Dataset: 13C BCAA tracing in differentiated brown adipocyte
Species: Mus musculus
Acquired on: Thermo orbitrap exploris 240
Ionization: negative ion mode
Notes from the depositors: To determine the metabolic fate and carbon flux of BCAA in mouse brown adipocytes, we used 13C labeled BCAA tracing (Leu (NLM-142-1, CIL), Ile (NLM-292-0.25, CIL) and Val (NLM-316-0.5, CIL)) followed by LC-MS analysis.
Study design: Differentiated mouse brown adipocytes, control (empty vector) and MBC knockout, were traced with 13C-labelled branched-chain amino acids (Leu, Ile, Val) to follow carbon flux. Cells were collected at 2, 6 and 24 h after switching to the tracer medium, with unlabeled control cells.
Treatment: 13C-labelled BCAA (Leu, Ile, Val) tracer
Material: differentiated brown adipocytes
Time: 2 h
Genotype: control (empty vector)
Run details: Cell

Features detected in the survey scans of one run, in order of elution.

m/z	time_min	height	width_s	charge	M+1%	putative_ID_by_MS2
74.0247	6.60	1.4e6	3	1	11
118.0510	6.61	6.2e6	7	-	-
103.0037	6.63	1.7e6	4	-	-
145.0143	6.69	7.8e6	3	1	13	C5H5O5-
101.0244	6.69	2.2e6	3	-	-
141.0170	6.74	7.9e6	22	-	-
146.9660	6.74	1.3e6	7	-	-
115.0037	6.79	2.9e6	2	-	-	C4H3O4-
145.0619	6.81	5.7e6	4	1	11
188.0565	6.81	2.0e6	4	1	7	C7H10NO5-
103.0037	6.81	1.8e6	12	-	-
230.0395	6.81	1.2e6	5	1	9
115.0037	6.82	1.5e7	3	1	7	C4H3O4-
202.0788	6.82	7.2e6	20	-	-
104.0353	6.82	2.5e6	2	1	10	C3H6NO3-
71.0139	6.82	1.5e6	3	1	5
89.0244	6.83	1.9e6	9	-	-	C3H5O3-
104.0353	6.85	7.6e6	4	1	3	C3H6NO3-
189.0129	6.85	1.5e6	4	1	3
231.0599	6.85	1.2e6	3	1	7
103.0037	6.86	2.4e6	5	1	7
195.0510	6.87	2.5e6	4	1	8
101.0244	6.90	9.1e6	4	1	4
102.0278	6.90	1.6e6	3	1	12
103.0037	6.93	1.9e6	6	-	-
117.0194	6.98	3.2e6	2	1	15	C4H5O4-
316.1168	7.00	3.1e6	3	1	11	C10H23NO8P-
141.0171	7.01	2.4e6	5	-	-
147.0299	7.07	5.0e6	3	1	11	C5H7O5-
267.0722	7.08	5.8e6	3	1	10	C9H15O9-
141.0170	7.08	4.2e6	7	-	-
359.1190	7.08	3.8e6	3	1	13	C12H23O12-
284.0988	7.08	2.8e6	3	1	9	C9H18NO9-
154.0622	7.08	2.5e6	3	1	6
195.0510	7.08	2.0e6	4	1	5	C6H12O7 [M-H]-
104.0353	7.08	1.8e6	3	-	-	C3H6NO3-
182.0224	7.08	1.2e6	3	-	-	C4H9NO5P-
298.1145	7.08	1.2e6	3	1	10	C10H20NO9-
239.0772	7.10	1.8e8	4	1	9	C8H15O8-
179.0561	7.10	1.4e8	4	1	7
202.0788	7.10	7.5e7	3	1	14
174.0408	7.10	2.4e7	4	1	11
215.0328	7.10	1.4e7	4	1	6
242.0518	7.10	4.8e6	4	1	7
161.0455	7.10	4.1e6	4	1	6
367.1049	7.10	4.1e6	5	1	11
225.0617	7.10	2.5e6	3	1	5
214.0486	7.11	6.1e7	4	1	5	C5H13NO6P-
151.0612	7.11	1.9e6	71	-	-
296.0518	7.11	1.8e6	4	-	-
231.0623	7.13	1.4e6	4	-	-	C8H11N2O6-
101.0244	7.13	1.4e6	6	-	-	C4H5O3-
148.0526	7.14	1.1e7	3	-	-
147.0493	7.14	5.8e6	4	1	6
315.0812	7.14	2.9e6	3	1	27
128.0354	7.14	2.3e6	4	1	17	C5H6NO3-
562.0922	7.14	1.6e6	4	1	22
102.0561	7.14	1.4e6	4	-	-
317.0878	7.14	1.4e6	3	1	25
261.0729	7.14	1.2e6	3	1	24
304.0611	7.15	3.2e6	4	1	13	C10H14N3O6S-
133.0140	7.17	2.0e6	3	-	-
306.0766	7.18	3.5e7	4	1	11
328.0586	7.18	1.9e6	5	1	10
613.1606	7.18	1.8e6	3	1	25
635.1426	7.18	1.3e6	3	1	22
236.9880	7.20	1.4e6	3	1	8
134.0176	7.21	4.9e6	3	-	-
132.0303	7.21	2.6e6	3	1	2	C4H6NO4-
89.0244	7.21	2.4e6	18	-	-	C3H5O3-
133.0142	7.22	9.0e7	3	1	7
115.0037	7.22	3.1e6	4	1	7	C4H3O4-
136.0243	7.22	1.4e6	7	1	11
308.9921	7.22	1.3e6	4	1	12
275.0217	7.24	3.8e6	4	1	12
314.9654	7.24	1.3e6	5	1	4
133.0143	7.25	8.3e7	4	1	8
132.0304	7.25	9.7e6	4	1	0	C4H6NO4-
287.0498	7.25	2.1e6	6	1	15
133.0143	7.28	4.6e7	6	-	-
132.0303	7.31	6.0e6	10	-	-	C4H6NO4-
273.0382	7.32	1.3e6	3	1	7	C7H14O9P-
141.0170	7.39	1.6e6	54	-	-
321.0876	7.47	3.0e6	4	1	11
110.9853	7.52	1.2e6	7	-	-
173.0091	7.61	1.1e7	5	1	12
129.0194	7.61	2.5e6	5	-	-
346.0553	7.61	1.3e6	6	1	11	C10H13N5O7P-
194.9275	7.64	7.6e7	3	-	-
96.9601	7.64	3.5e7	3	-	-
202.0788	7.64	2.6e7	4	1	14
196.9233	7.64	6.8e6	3	-	-
89.0244	7.64	2.3e6	13	-	-	C3H5O3-
98.9559	7.64	1.6e6	4	-	-
174.9374	7.66	2.7e6	5	-	-
704.0420	7.66	1.3e6	4	-	-
606.0746	7.67	6.6e6	4	1	23
268.9739	7.67	5.1e6	3	-	-
266.9583	7.67	2.8e6	3	-	-
190.0349	7.67	2.5e6	5	1	7
187.0248	7.67	2.0e6	4	1	7	C7H7O6-
171.0064	7.70	4.7e6	5	1	3
341.0039	7.70	1.9e6	3	-	-
343.0196	7.70	1.4e6	3	-	-
662.1020	7.71	5.9e6	3	1	23
333.0594	7.75	1.8e7	3	1	10	C9H18O11P-
194.9059	7.77	1.8e6	7	-	-
133.0143	7.80	4.7e6	7	-	-	Malic acid, C4H6O5 [M-H]-
325.0349	7.81	2.4e6	3	1	10
89.0244	7.82	2.2e6	12	-	-	C3H5O3-
210.0285	7.84	8.1e6	2	1	4
212.9806	7.84	2.6e6	4	1	5	C4H6O8P-
421.0641	7.84	2.5e6	3	1	9
78.9590	7.84	1.4e6	4	-	-
565.0477	7.85	1.7e7	3	1	17
291.9630	7.85	1.6e6	3	-	-
208.0454	7.88	1.4e6	8	-	-
133.0143	7.89	3.8e6	17	-	-	Malic acid, C4H6O5 [M-H]-
445.0529	7.89	1.3e6	3	1	11	Cdp-ethanolamine, C11H20N4O11P2 [M-H]-
289.0679	7.90	1.6e6	3	1	11
337.0826	7.93	3.0e6	4	1	12
208.0454	8.09	2.4e6	16	1	7
205.0354	8.09	1.8e6	20	1	8	2-methylcitrate, C7H10O7 [M-H]-
154.9751	8.10	7.0e6	5	1	3
232.9525	8.10	2.9e6	5	1	3
310.9576	8.10	1.7e6	3	-	-
310.9300	8.10	1.3e6	6	-	-
89.0244	8.17	2.3e6	3	-	-	C3H5O3-
191.0197	8.18	2.4e7	11	1	13	Citric acid, C6H8O7 [M-H]-
133.0143	8.22	2.8e6	6	-	-	Malic acid, C4H6O5 [M-H]-
89.0244	8.22	2.6e6	7	-	-	C3H5O3-
579.0272	8.28	6.9e6	3	1	17	Uridine 5'-diphosphoglucuronic acid, C15H22N2O18P2 [M-H]-
194.9058	8.28	2.1e6	27	-	-
292.9471	8.28	1.7e6	3	-	-
133.0144	8.30	2.6e6	6	-	-	Malic acid, C4H6O5 [M-H]-
191.0197	8.33	1.7e7	4	1	12	Citric acid, C6H8O7 [M-H]-
505.9885	8.33	5.7e6	4	1	11
391.0322	8.33	3.7e6	3	1	13
89.0244	8.33	2.8e6	7	-	-	C3H5O3-
154.9752	8.33	1.6e6	11	-	-
234.9415	8.34	1.6e6	4	-	-
208.0454	8.36	1.2e6	15	-	-
202.0788	8.43	8.5e6	109	-	-
482.9613	8.43	1.5e6	3	1	10
193.0264	8.45	2.1e6	9	-	-
136.9646	8.54	1.5e6	4	1	2
155.0018	8.54	1.2e6	17	-	-
89.0244	8.55	2.8e6	5	-	-	C3H5O3-
172.9579	8.56	1.3e6	4	-	-
194.9058	8.58	5.3e6	17	-	-
272.8833	8.58	1.2e6	16	-	-
141.0170	8.59	1.2e6	25	-	-
89.0244	8.62	2.6e6	3	-	-	C3H5O3-
173.1043	8.71	3.6e6	3	1	6
172.9579	8.73	4.6e6	7	-	-
155.0018	8.76	1.5e6	12	-	-
89.0244	8.80	2.9e6	11	-	-	C3H5O3-
145.0983	8.81	1.8e6	4	1	7
172.9579	8.87	4.7e6	9	-	-
141.0170	8.88	1.3e6	17	-	-
155.0018	8.92	1.6e6	11	-	-
89.0244	8.96	2.9e6	11	1	4	C3H5O3-
172.9579	9.00	5.0e6	8	-	-
89.0244	9.00	2.9e6	8	-	-	C3H5O3-
89.0244	9.11	2.9e6	3	-	-	C3H5O3-
141.0170	9.13	1.3e6	17	-	-
155.0018	9.14	1.8e6	21	-	-
172.9579	9.15	5.3e6	7	-	-
141.0170	9.20	1.4e6	5	-	-
172.9579	9.21	5.4e6	4	-	-
194.9059	9.26	3.8e6	21	1	0
141.0170	9.33	1.3e6	6	-	-
172.9579	9.36	5.6e6	6	-	-
89.0244	9.36	2.8e6	3	-	-	C3H5O3-
89.0244	9.39	2.8e6	5	-	-	C3H5O3-
141.0170	9.39	1.3e6	7	-	-
172.9579	9.46	5.7e6	4	-	-
172.9579	9.51	6.1e6	4	-	-
194.9059	9.51	4.1e6	14	1	0
141.0170	9.51	1.3e6	3	-	-
89.0244	9.55	2.9e6	7	-	-	C3H5O3-
194.9059	9.57	4.0e6	32	-	-
89.0244	9.58	2.8e6	3	-	-	C3H5O3-
89.0244	9.61	2.9e6	9	-	-	C3H5O3-
141.0170	9.62	1.3e6	11	-	-
172.9579	9.63	6.3e6	7	-	-
155.0018	9.67	1.9e6	27	-	-
172.9579	9.74	6.3e6	6	-	-
141.0170	9.74	1.3e6	20	-	-
235.9536	9.76	2.1e6	86	-	-
89.0244	9.77	2.9e6	7	-	-	C3H5O3-
232.9791	9.78	1.2e6	83	1	3
155.0018	9.81	1.9e6	6	-	-
89.0244	9.84	2.9e6	14	-	-	C3H5O3-
89.0244	9.87	2.8e6	3	-	-	C3H5O3-
313.9311	9.87	1.6e6	68	-	-
151.0612	9.95	2.6e6	180	1	6
208.9346	9.96	1.5e6	62	-	-
155.0018	9.99	1.9e6	9	-	-
94.9806	10.34	1.3e6	4	-	-
